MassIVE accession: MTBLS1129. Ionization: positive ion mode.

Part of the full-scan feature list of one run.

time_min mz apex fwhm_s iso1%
6.40 128.019 6.0e3 7 -
6.41 84.960 2.2e4 7 -
6.41 81.520 2.1e4 8 -
6.41 110.008 1.2e4 7 -
6.42 143.996 1.2e4 7 -
6.42 217.104 3.8e3 7 -
6.42 572.370 5.3e3 3 37
6.42 134.117 4.8e3 7 -
6.43 284.330 1.0e4 2 -
6.43 316.232 5.1e3 3 -
6.43 225.911 5.0e3 7 -
6.43 125.083 4.3e3 8 -
6.43 329.247 3.8e3 4 -
6.43 316.227 4.8e3 3 -
6.43 305.246 4.2e3 3 27
6.44 278.607 6.2e3 3 -
6.44 301.609 5.7e3 3 -
6.44 581.251 4.1e3 2 -
6.44 480.705 2.1e4 2 -
6.44 459.244 1.2e4 3 -
6.44 536.230 6.3e3 3 -
6.44 480.817 4.9e3 2 -
6.44 531.286 3.9e3 2 39
6.44 475.417 3.7e3 3 -
6.45 498.231 1.2e4 3 -
6.45 308.294 8.4e3 3 20
6.45 252.146 5.9e3 3 -
6.45 331.126 3.9e3 6 -
6.45 629.314 2.5e4 3 21
6.45 322.631 1.6e4 5 34
6.45 623.298 1.1e4 5 30
6.45 544.761 9.1e3 2 -
6.45 422.301 8.1e3 4 -
6.45 314.642 6.8e3 6 44
6.45 644.263 6.4e3 5 -
6.45 372.346 5.3e3 3 -
6.45 512.314 4.9e3 3 84
6.46 497.248 1.3e4 2 40
6.46 528.363 9.0e3 4 23
6.46 955.548 2.3e4 2 55
6.46 239.636 2.0e4 4 -
6.46 470.287 6.8e3 2 59
6.46 590.330 6.5e3 4 36
6.46 917.598 6.5e3 2 -
6.46 757.920 5.0e3 3 69
6.46 771.458 4.8e3 3 53
6.46 715.900 4.3e3 4 77
6.46 552.318 4.1e3 3 -
6.46 939.566 3.9e3 3 50
6.47 435.226 9.5e3 3 -
6.47 477.774 8.9e3 3 -
6.47 282.652 6.2e3 4 37
6.47 533.841 5.3e3 3 -
6.47 240.099 4.9e3 4 -
6.47 759.974 4.9e3 2 -
6.47 271.650 4.3e3 2 -
6.47 501.297 4.1e3 3 53
6.47 399.230 4.0e3 2 -
6.47 159.947 3.9e3 5 -
6.47 281.659 2.0e4 3 19
6.47 184.072 1.5e4 3 -
6.47 508.287 1.2e4 3 53
6.47 625.454 1.1e4 2 -
6.47 441.047 1.1e4 2 -
6.47 518.776 9.7e3 3 -
6.47 477.783 8.6e3 3 -
6.47 981.613 6.6e3 3 68
6.47 770.961 5.4e3 3 99
6.47 290.157 5.2e3 4 -
6.47 709.955 5.1e3 2 88
6.47 998.084 4.2e3 2 -
6.47 526.896 4.1e3 1 -
6.47 259.140 4.0e3 3 -
6.47 802.000 3.8e3 3 112
6.47 373.872 3.6e3 3 -
6.48 524.007 3.1e4 3 -
6.48 477.247 2.9e4 4 -
6.48 491.311 2.6e4 3 65
6.48 474.229 2.6e4 4 -
6.48 364.260 2.4e4 3 19
6.48 736.916 1.7e4 3 76
6.48 230.638 1.6e4 4 34
6.48 694.888 1.5e4 2 71
6.48 460.500 1.5e4 3 -
6.48 449.784 1.4e4 3 -
6.48 870.484 1.3e4 3 47
6.48 395.254 1.2e4 3 20
6.48 510.287 1.0e4 2 52
6.48 728.929 8.1e3 3 82
6.48 852.476 6.5e3 3 49
6.48 415.191 6.3e3 3 -
6.48 956.061 6.2e3 2 -
6.48 931.497 5.9e3 3 70
6.48 675.917 5.0e3 2 71
6.48 935.504 4.9e3 4 -
6.48 268.127 4.4e3 3 -
6.48 476.746 1.7e4 4 -
6.48 251.152 1.6e4 3 -
6.48 897.556 1.4e4 3 59
6.48 494.218 1.4e4 4 37
6.48 870.492 1.3e4 3 48
6.48 521.328 1.3e4 4 -
6.48 257.601 1.2e4 5 -
6.48 468.256 9.9e3 2 66
6.48 442.535 9.8e3 2 -
6.48 660.528 7.8e3 2 -
6.48 345.167 5.3e3 4 -
6.48 914.033 5.0e3 2 -
6.49 479.297 3.0e4 4 42
6.49 506.275 1.6e4 4 50
6.49 247.630 1.2e4 3 -
6.49 451.212 1.1e4 4 18
6.49 520.319 2.2e4 2 38
6.49 478.794 2.0e4 3 -
6.49 257.598 1.4e4 3 -
6.49 539.241 1.1e4 5 25
6.49 317.210 4.9e3 10 -
6.49 759.569 4.4e3 13 -
6.50 480.741 2.0e4 2 -
6.50 497.258 8.0e3 2 -
6.50 566.312 6.0e3 5 33
6.50 470.304 5.0e3 3 -
6.50 445.267 4.2e3 2 -
6.50 530.321 9.9e3 3 -
6.50 301.627 5.8e3 3 -
6.50 268.653 5.7e3 3 -
6.50 544.233 5.4e3 4 -
6.50 587.300 4.0e3 2 -
6.51 321.212 1.6e4 2 -
6.51 151.034 6.6e3 11 -
6.51 280.094 4.8e3 6 -
6.52 564.296 1.5e4 3 25
6.52 548.372 1.4e4 3 26
6.52 525.300 9.5e3 7 -
6.52 443.250 6.8e3 2 -
6.52 327.289 4.5e3 3 -
6.52 594.352 3.0e4 3 26
6.52 468.308 1.3e4 4 20
6.52 303.231 1.0e4 4 21
6.52 570.353 6.8e3 3 -
6.52 562.244 6.4e3 6 -
6.52 780.549 5.3e3 4 42
6.52 428.334 5.0e3 20 28
6.53 305.662 1.4e4 3 29
6.53 414.355 5.5e3 4 26
6.53 445.334 4.3e3 17 -
6.53 463.301 3.7e3 3 -
6.53 518.258 1.4e4 3 -
6.53 300.991 9.2e3 4 18
6.53 363.319 6.7e3 3 -
6.54 341.285 8.1e3 3 -
6.54 125.081 4.5e3 3 -
6.54 323.273 4.1e3 3 -
6.54 274.656 1.6e4 4 28
6.55 406.277 2.4e4 2 -
6.55 399.176 9.4e3 3 -
6.55 383.406 9.1e3 2 -
6.56 301.142 7.0e3 4 -
6.56 371.100 5.7e3 3 33
6.56 355.069 5.3e3 3 -
6.56 411.094 2.0e4 3 32
6.56 621.297 1.0e4 6 31
6.56 472.364 4.4e3 5 -
6.57 581.306 1.5e4 5 27
6.57 319.136 7.8e3 6 37
6.57 342.336 6.0e3 3 23
6.57 445.338 4.0e3 5 -
6.57 637.265 1.1e4 6 27
6.57 452.372 8.3e3 3 33
6.57 184.002 7.9e3 22 -
6.57 563.298 5.7e3 7 -
6.57 574.318 5.4e3 3 31
6.58 255.945 6.9e3 15 -
6.58 574.310 6.0e3 4 28
6.58 669.422 3.9e3 3 -
6.58 272.933 4.5e3 7 -
6.58 546.277 3.7e3 7 -
6.59 326.377 5.1e3 3 24
6.60 252.640 5.1e3 4 -
6.61 512.306 3.6e3 3 59
6.61 562.240 4.0e3 4 -
6.62 440.409 5.3e3 3 28
6.62 358.368 1.7e4 3 21
6.62 482.235 9.5e3 4 -
6.62 483.286 8.8e3 3 55
6.62 414.356 7.7e3 3 -
6.62 565.256 6.3e3 4 26
6.62 446.304 3.9e3 5 -
6.63 464.703 1.7e4 3 -
6.63 243.644 9.9e3 4 24
6.63 270.609 7.7e3 4 -
6.63 441.205 5.6e3 3 26
6.63 520.236 5.4e3 4 -
6.63 464.818 3.6e3 2 -
6.63 530.359 3.1e4 3 24
6.63 273.667 3.1e4 3 25
6.63 292.301 1.1e4 4 27
6.63 528.340 9.6e3 4 23
6.63 274.165 8.1e3 3 -
6.63 443.247 7.7e3 4 -
6.63 310.310 4.7e3 4 24
6.63 592.327 4.2e3 3 -
6.63 505.319 3.6e3 3 54
6.63 298.273 3.6e3 3 -
6.64 494.318 5.1e3 11 -
6.64 272.659 1.1e4 2 37
6.64 632.323 6.8e3 3 33
6.64 548.611 5.6e3 2 -
6.64 285.674 4.6e3 3 49
6.65 368.352 1.4e4 3 -
6.65 253.633 1.2e4 2 22
6.65 490.288 1.0e4 3 20
6.65 463.212 4.7e3 3 -
6.66 450.294 1.3e4 4 21
6.66 375.250 2.0e4 3 20
6.67 736.484 8.3e3 3 38
6.67 297.239 4.5e3 5 -
6.68 510.585 2.5e4 2 -
6.68 239.966 5.0e3 17 -
6.68 611.296 4.4e3 3 -
6.68 272.933 3.8e3 11 -
6.68 594.307 1.5e4 3 30
6.68 316.631 6.5e3 3 -
6.68 229.139 4.2e3 14 -
6.68 492.344 3.9e3 3 -
6.68 301.076 3.7e3 7 -
6.69 142.976 1.8e4 31 -
6.69 280.157 3.8e3 2 -
6.69 692.457 7.7e3 4 36
6.70 394.347 3.8e3 3 41
6.70 330.244 3.7e3 4 -
6.70 349.295 1.5e4 3 -
6.70 150.100 5.0e3 4 -
6.70 722.505 4.9e3 4 43
6.71 305.269 3.0e4 3 -
6.71 350.325 1.9e4 3 21
6.71 151.096 7.4e3 3 -
6.71 343.223 6.1e3 3 26
6.71 345.196 5.0e3 3 -
6.71 603.531 4.1e3 10 -
6.72 228.233 3.0e4 3 -
6.72 464.535 2.2e4 3 -
6.72 487.296 6.7e3 3 -
6.72 482.234 5.0e3 5 -
6.72 307.263 4.0e3 3 -
6.73 245.635 1.2e4 4 28
6.73 474.295 1.1e4 5 28
6.73 490.263 6.5e3 3 22
6.73 678.476 6.4e3 4 38
6.73 447.218 5.2e3 4 22
6.73 648.432 7.0e3 4 -
6.73 447.214 5.1e3 3 23
6.74 426.360 3.9e3 3 -
6.74 634.450 8.8e3 4 32
6.75 128.019 5.7e3 31 -
6.76 143.996 1.1e4 30 -
6.76 590.425 1.1e4 4 31
6.76 604.404 6.6e3 4 33
6.76 255.942 6.4e3 3 -
6.76 261.130 3.8e3 2 -
6.77 331.262 1.2e4 3 20
6.77 406.263 4.9e3 9 -
6.77 494.321 9.2e3 5 -
6.77 73.532 3.7e3 32 -
6.78 185.117 6.3e3 3 -
6.78 229.142 4.5e3 4 -
6.79 110.008 1.1e4 31 -
6.79 546.400 9.5e3 4 29
6.79 349.274 8.6e3 4 24
6.79 167.012 8.5e3 31 -
6.79 301.074 4.4e3 19 -
6.79 437.195 3.7e3 11 -
6.79 512.308 9.3e3 3 25
6.79 264.640 7.3e3 4 31
6.79 395.270 6.8e3 2 -
6.79 677.340 5.3e3 3 31
6.80 394.272 2.8e4 3 24
6.80 536.371 2.0e4 4 -
6.80 534.391 1.3e4 3 27
6.80 372.285 7.5e3 3 22
6.80 255.945 6.6e3 15 -
6.80 485.235 6.3e3 3 -
6.80 528.277 4.3e3 3 32
6.80 355.281 6.7e3 3 -
6.80 560.380 5.6e3 4 33
6.81 502.374 6.5e3 4 22
6.81 134.116 4.8e3 31 -
6.81 644.377 1.2e4 4 34
6.81 265.253 6.6e3 3 -
6.81 463.303 5.7e3 5 -
6.81 438.294 4.5e3 2 -
6.81 339.219 4.5e3 2 -
6.81 458.347 4.3e3 4 -
6.82 380.249 4.7e3 3 -
6.82 362.237 4.4e3 15 -
6.82 341.667 3.8e3 4 -
6.83 239.966 4.7e3 11 -
6.83 375.250 8.9e3 4 22
6.83 419.275 7.7e3 4 24
6.84 360.361 1.1e4 3 25
6.84 261.130 4.1e3 2 -
6.85 313.273 1.0e4 7 21
6.85 507.268 7.0e3 6 -
6.85 474.294 3.0e4 3 20
6.85 245.635 2.4e4 3 22
6.85 452.530 1.6e4 2 -
6.85 490.262 1.4e4 2 -
6.85 523.232 6.5e3 5 -
6.85 280.300 5.4e3 3 -
6.86 447.217 1.0e4 3 20
6.86 574.386 1.0e4 3 34
6.86 516.353 4.9e3 5 27
6.86 722.516 4.2e3 4 46
6.86 324.291 2.0e4 3 19
6.86 346.271 1.7e4 3 22
6.86 370.271 1.5e4 3 -
6.87 496.374 1.2e4 3 22
6.87 348.288 7.6e3 3 -
6.87 494.360 1.6e4 3 23
6.87 398.761 3.7e3 22 -
6.88 427.303 4.1e3 11 -
6.88 260.638 3.1e4 3 32
6.88 520.274 1.7e4 3 23
6.88 477.230 1.2e4 3 -
6.88 482.551 6.3e3 2 -
6.88 566.275 4.0e3 3 41
6.89 522.321 6.2e3 2 -
6.89 330.246 5.1e3 4 -
6.89 783.569 3.7e3 10 -
6.90 454.389 2.6e4 3 25
6.90 562.327 1.1e4 3 32
6.90 323.639 9.3e3 3 35
6.90 240.099 7.3e3 3 -
6.90 506.358 6.9e3 3 -
6.90 631.328 6.5e3 3 23
6.90 487.280 5.1e3 3 -
6.90 315.650 4.4e3 3 38
6.90 294.185 4.2e3 3 47
6.91 608.324 2.2e4 3 32
6.91 184.072 1.5e4 3 -
6.91 490.330 9.9e3 3 24
6.91 290.669 7.3e3 3 33
6.91 282.673 6.7e3 3 -
6.91 625.312 6.5e3 1 -
6.91 364.253 5.8e3 3 -
6.91 543.343 4.8e3 2 62
6.91 592.346 4.3e3 3 39
6.93 428.340 3.8e3 2 -
6.94 312.362 3.8e3 3 -
6.94 229.139 5.2e3 13 -
6.94 406.263 4.8e3 15 -
6.94 614.363 3.7e3 3 -
6.95 400.378 4.6e3 3 29
6.95 225.911 9.9e3 29 -
6.95 399.768 4.8e3 28 -
6.95 396.286 4.3e3 2 26
6.95 337.105 4.2e3 23 -
6.95 272.933 3.8e3 7 -
6.96 185.114 6.6e3 29 -
6.96 184.002 6.4e3 4 -
6.96 149.082 4.0e3 31 -
6.97 478.328 1.1e4 4 24
6.97 309.204 9.1e3 3 -
6.97 184.984 7.5e3 30 -
6.97 625.392 5.6e3 5 36
6.97 115.963 8.1e3 33 -
6.97 627.534 6.2e3 30 -
6.97 297.239 5.0e3 4 -
6.98 343.285 6.5e3 16 20
6.98 413.266 4.9e3 21 26
6.98 480.406 6.1e3 2 43
6.98 471.337 4.2e3 3 -
6.99 321.238 7.2e3 3 -
6.99 125.084 7.2e3 31 -
6.99 299.256 4.0e3 3 -
6.99 508.339 5.2e3 2 -
6.99 229.139 4.9e3 3 -
7.00 628.382 1.5e4 4 27
7.00 441.188 1.1e4 3 24
7.00 385.292 6.9e3 3 -
7.00 425.426 6.5e3 2 -
7.00 403.233 5.2e3 3 -
7.00 516.345 4.0e3 4 -
7.01 198.940 1.2e4 2 -
7.01 101.949 7.7e3 2 -
7.01 151.034 6.9e3 16 -
7.02 780.550 2.5e4 2 39
7.02 550.388 2.0e4 3 26
7.02 572.366 1.6e4 2 -
7.02 808.582 1.5e4 2 36
7.02 448.290 1.2e4 2 -
7.02 806.563 1.0e4 3 41
7.02 399.217 5.0e3 2 -
7.02 804.548 4.0e3 2 -
7.02 329.161 3.9e3 3 -
7.02 538.243 2.7e4 3 27
7.02 566.276 2.4e4 3 29
7.02 518.254 1.5e4 4 -
7.02 512.284 8.9e3 2 59
7.02 529.254 7.2e3 2 -
